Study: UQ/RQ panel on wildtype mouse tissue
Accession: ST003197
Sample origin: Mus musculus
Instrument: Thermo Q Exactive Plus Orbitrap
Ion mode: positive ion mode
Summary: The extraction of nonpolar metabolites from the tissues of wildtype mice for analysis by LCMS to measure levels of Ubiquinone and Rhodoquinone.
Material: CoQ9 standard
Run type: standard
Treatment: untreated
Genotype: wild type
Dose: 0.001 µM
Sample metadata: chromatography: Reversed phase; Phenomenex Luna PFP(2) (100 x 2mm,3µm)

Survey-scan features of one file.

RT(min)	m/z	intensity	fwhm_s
6.13	877.7	1.3e4	21
6.13	605.6	1.1e4	12
6.13	682.8	1.1e4	8
6.13	608.5	9.2e3	8
6.13	962.7	9.2e3	38
6.14	626.6	2.0e4	6
6.15	688.5	1.6e4	5
6.16	654.6	2.1e4	9
6.16	694.6	1.5e4	5
6.16	730.6	1.4e4	25
6.16	656.5	1.1e4	9
6.17	610.6	7.0e4	4
6.18	618.6	1.2e4	4
6.19	609.6	9.8e3	4
6.19	714.7	9.3e3	2
6.20	613.6	3.9e4	6
6.20	624.6	1.5e4	6
6.20	601.6	9.1e3	7
6.21	610.2	1.7e4	15
6.21	626.6	1.7e4	4
6.21	633.6	1.1e4	9
6.22	620.4	4.5e4	84
6.22	636.6	2.8e4	9
6.22	657.5	2.3e4	7
6.22	605.5	1.8e4	5
6.22	880.8	1.3e4	13
6.22	771.6	1.2e4	9
6.22	746.7	9.1e3	16
6.23	694.6	2.0e4	4
6.23	629.5	1.3e4	5
6.24	626.6	1.6e4	6
6.25	636.6	2.7e4	2
6.25	696.6	1.9e4	6
6.25	610.2	1.9e4	14
6.25	624.6	1.8e4	2
6.25	688.5	1.7e4	12
6.25	604.4	1.4e4	10
6.25	661.5	1.1e4	7
6.25	609.6	9.9e3	7
6.26	638.6	5.0e4	4
